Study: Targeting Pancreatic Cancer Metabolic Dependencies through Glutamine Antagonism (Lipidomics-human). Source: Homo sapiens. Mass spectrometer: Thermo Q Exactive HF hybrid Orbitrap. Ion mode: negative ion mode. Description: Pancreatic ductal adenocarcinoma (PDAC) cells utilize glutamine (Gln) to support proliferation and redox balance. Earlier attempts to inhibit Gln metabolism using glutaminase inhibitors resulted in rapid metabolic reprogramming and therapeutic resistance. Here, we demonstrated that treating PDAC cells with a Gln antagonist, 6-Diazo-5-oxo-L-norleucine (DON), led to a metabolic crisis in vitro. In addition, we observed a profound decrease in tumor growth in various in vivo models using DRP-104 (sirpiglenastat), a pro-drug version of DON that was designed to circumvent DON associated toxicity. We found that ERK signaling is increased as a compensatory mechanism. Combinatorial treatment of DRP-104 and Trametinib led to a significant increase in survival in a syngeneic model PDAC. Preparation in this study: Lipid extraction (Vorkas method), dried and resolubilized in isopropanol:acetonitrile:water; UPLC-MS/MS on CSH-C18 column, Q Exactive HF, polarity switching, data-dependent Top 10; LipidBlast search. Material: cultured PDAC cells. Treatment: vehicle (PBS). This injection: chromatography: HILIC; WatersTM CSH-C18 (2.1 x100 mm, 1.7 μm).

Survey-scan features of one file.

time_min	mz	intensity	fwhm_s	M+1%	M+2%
0.08	311.1681	6.8e5	6	-	-
0.08	325.1837	5.0e5	6	-	-
0.08	76.9868	3.7e5	7	-	-
0.08	120.9951	2.1e5	8	-	-
0.08	339.1988	1.5e5	6	-	-
0.08	297.1520	1.4e5	6	-	-
0.12	116.9273	5.3e7	4	-	-
0.12	194.9050	1.6e7	5	-	-
0.12	94.9794	8.7e6	4	1	-
0.12	128.0340	4.0e6	5	-	-
0.12	84.0079	4.0e6	4	-	-
0.12	100.9843	2.6e6	4	-	-
0.12	114.9329	2.5e6	5	-	-
0.12	162.9590	1.7e6	4	-	-
0.12	96.9588	1.6e6	4	-	-
0.12	126.0296	1.4e6	7	-	-
0.12	179.0551	1.3e6	6	3	-
0.12	80.0106	6.9e5	4	-	-
0.12	228.9309	4.3e5	5	-	-
0.12	122.9661	3.3e5	5	-	-
0.12	96.9684	3.1e5	5	-	-
0.12	188.9380	2.1e5	7	-	-
0.12	204.9120	1.9e5	6	-	-
0.12	121.5300	1.7e5	5	-	-
0.12	95.9787	1.7e5	4	-	-
0.12	123.9007	1.6e5	5	-	-
0.12	156.9414	1.5e5	4	-	-
0.12	77.7537	1.3e5	5	-	-
0.12	84.9894	1.3e5	5	-	-
0.12	121.4854	1.3e5	5	-	-
0.15	219.1747	1.5e6	10	6	-
0.15	90.9701	1.5e6	6	-	-
0.15	130.0860	1.4e6	6	2	-
0.15	255.2323	1.3e6	8	9	-
0.15	283.2633	6.1e5	6	10	-
0.15	134.0460	6.0e5	6	-	-
0.15	215.0089	4.6e5	12	-	-
0.15	116.0705	4.2e5	6	-	-
0.15	102.0547	4.1e5	8	-	-
0.15	281.2474	3.6e5	6	15	-
0.15	88.0391	3.4e5	8	-	-
0.15	87.0439	2.9e5	10	-	-
0.15	165.0401	2.6e5	6	-	-
0.15	80.9639	2.3e5	14	-	-
0.15	171.0191	1.9e5	10	-	-
0.15	171.1379	1.7e5	14	8	-
0.15	129.0906	1.6e5	8	-	-
0.15	85.0282	1.3e5	12	-	-
0.15	150.0005	1.3e5	10	-	-
0.17	112.0504	6.5e6	19	2	9
0.17	157.1223	2.2e6	12	2	-
0.17	101.0595	8.3e5	8	2	-
0.17	93.0001	7.6e5	12	-	-
0.17	93.0333	7.1e5	23	-	-
0.17	143.1065	6.7e5	9	3	-
0.17	233.1538	6.1e5	9	7	-
0.17	115.0751	4.2e5	8	-	-
0.17	98.0234	2.7e5	19	-	-
0.17	73.0283	1.7e5	9	-	-
0.17	171.1384	1.3e5	15	9	-
0.20	91.0209	2.3e6	51	-	-
0.23	146.0235	2.6e5	14	-	-
0.23	74.9896	2.4e5	60	-	-
0.25	118.9169	1.3e5	9	-	-
0.28	112.0290	1.2e5	20	-	-
0.34	163.0612	2.3e5	7	-	-
0.34	122.0346	1.2e5	10	-	-
0.50	136.0503	1.7e5	9	-	-
0.53	106.0591	1.2e5	13	-	-
0.57	106.0201	2.0e5	11	-	-
0.61	106.0398	9.1e6	38	5	1
0.61	107.0351	3.6e6	33	2	-
0.61	132.0555	1.2e6	38	3	1
0.61	121.0507	6.6e5	32	3	25
0.61	131.0351	6.3e5	20	3	5
0.61	163.0615	5.0e5	29	3	-
0.61	133.0507	4.8e5	21	3	6
0.61	120.0554	4.0e5	23	4	5
0.61	171.0666	3.6e5	23	5	-
0.61	130.0398	3.4e5	17	3	6
0.61	118.0397	3.3e5	23	-	-
0.61	157.0508	2.8e5	16	5	-
0.61	148.0505	2.6e5	31	4	-
0.61	159.0666	2.3e5	23	4	-
0.61	186.0776	2.3e5	28	-	-
0.61	90.0085	1.8e5	15	6	5
0.61	122.0346	1.7e5	21	-	-
0.61	147.0663	1.6e5	13	-	-
0.61	134.0346	1.4e5	30	-	-
0.61	175.0616	1.4e5	12	-	-
0.64	109.0394	1.1e6	40	-	-
0.64	145.0508	8.4e5	39	2	-
0.64	110.0346	3.6e5	29	-	-
0.64	136.0503	2.9e5	23	3	-
0.64	81.0446	2.0e5	31	-	-
0.64	150.0661	1.7e5	27	-	-
0.64	124.0503	1.4e5	24	-	-
0.66	82.0398	4.2e5	32	-	-
0.68	83.0239	8.3e5	47	-	-
0.68	91.0288	6.5e5	33	3	-
0.68	92.0242	4.9e5	33	-	-
0.68	105.0446	2.9e5	31	-	-
0.79	106.0596	1.7e5	12	-	-
0.86	106.0204	1.3e5	19	-	-
0.88	130.0398	2.4e5	8	-	-
0.88	147.0663	1.3e5	17	-	-
0.90	150.0663	1.3e5	8	-	-
1.11	172.9570	1.6e5	94	-	-
1.13	105.9347	1.3e5	27	-	-
1.54	106.0200	1.4e5	19	-	-
1.86	171.0666	2.5e5	7	5	-
1.86	130.0397	2.4e5	5	-	-
1.86	157.0508	2.3e5	5	-	-
1.86	105.0446	2.1e5	7	-	-
1.86	148.0504	1.5e5	18	5	-
1.86	136.0502	1.4e5	11	-	-
1.86	106.0594	1.4e5	11	4	-
1.86	159.0665	1.4e5	10	7	-
1.86	90.0085	1.3e5	7	-	-
2.09	166.0533	8.0e5	130	-	-
2.11	136.0502	1.4e5	8	-	-
2.16	76.9688	3.4e5	128	-	-
2.31	123.9006	1.5e5	14	-	-
2.34	773.5310	3.5e5	18	46	24
2.34	747.5149	2.7e5	17	61	6
2.34	863.5613	2.3e5	24	52	-
2.36	835.5310	2.3e5	28	54	20
2.36	760.5095	2.3e5	30	42	-
2.36	501.3114	2.1e5	19	39	-
2.36	885.5465	2.1e5	22	56	-
2.36	745.4997	2.1e5	17	37	-
2.36	786.5253	1.3e5	28	-	-
2.36	788.5402	1.3e5	22	-	-
2.36	883.5300	1.3e5	22	53	-
2.40	861.5469	3.8e5	24	48	-
2.40	833.5147	2.1e5	25	58	-
2.40	121.4853	1.4e5	11	-	-
2.42	485.2806	3.4e5	18	37	-
2.42	121.5310	2.0e5	9	-	-
2.46	131.0348	3.3e5	9	-	-
2.46	77.7774	2.6e5	7	-	-
2.46	367.2295	2.2e5	16	19	-
2.46	107.0426	1.8e5	7	-	-
2.46	118.0396	1.6e5	9	-	-
2.46	106.0597	1.6e5	11	-	-
2.46	106.0203	1.4e5	9	-	-
2.46	114.9349	1.4e5	30	-	-
2.46	379.7513	1.4e5	18	28	-
2.48	325.1836	7.9e7	17	21	3
2.48	339.1991	4.1e7	19	20	3
2.48	311.2685	9.0e5	10	-	-
2.48	337.1830	3.9e5	19	19	-
2.48	121.4862	3.7e5	10	-	-
2.48	353.2131	3.5e5	18	20	-
2.48	121.5303	3.0e5	15	-	-
2.48	77.7766	2.9e5	8	-	-
2.48	536.5026	2.9e5	19	37	-
2.48	77.7546	2.8e5	6	-	-
2.48	239.1643	2.3e5	17	-	-
2.48	121.5087	2.2e5	13	-	-
2.48	486.0328	2.1e5	19	-	-
2.48	297.0621	2.0e5	15	-	-
2.48	395.2936	1.3e5	19	-	-
2.48	77.7882	1.2e5	8	-	-
2.52	311.1681	7.2e7	19	19	3
2.52	339.2309	1.3e6	15	22	-
2.52	183.0103	1.2e6	15	8	6
2.52	325.0789	9.5e5	10	17	-
2.52	283.1364	5.2e5	15	-	-
2.52	339.0874	4.5e5	13	16	-
2.52	269.2476	3.3e5	20	-	-
2.52	255.3078	3.2e5	11	-	-
2.52	742.5359	2.6e5	29	47	-
2.52	301.2527	2.6e5	20	-	-
2.52	77.7792	2.4e5	9	-	-
2.52	265.1469	2.3e5	15	-	-
2.52	121.4902	2.1e5	8	-	-
2.52	283.3517	2.1e5	11	-	-
2.52	77.7431	1.8e5	11	-	-
2.52	309.2786	1.7e5	20	-	-
2.52	121.5550	1.7e5	20	-	-
2.55	297.1523	2.5e7	17	14	3
2.55	283.2636	2.4e7	20	18	1
2.55	281.2480	9.4e6	20	13	-
2.55	311.0697	9.5e5	11	20	5
2.55	792.5361	7.6e5	26	41	18
2.55	255.1577	6.6e5	13	15	-
2.55	309.1522	5.6e5	15	13	-
2.55	820.5676	5.3e5	29	54	16
2.55	323.1678	5.2e5	19	20	-
2.55	818.5514	5.1e5	22	40	-
2.55	336.3264	4.1e5	18	20	-
2.55	77.7774	3.5e5	9	-	-
2.55	77.7554	3.0e5	8	-	-
2.55	846.5827	3.0e5	30	58	25
2.55	714.5046	2.9e5	29	54	-
2.55	121.5097	2.6e5	20	-	-
2.55	486.0408	2.2e5	13	-	-
2.55	766.5188	2.1e5	27	52	-
2.55	197.0260	1.5e5	15	-	-
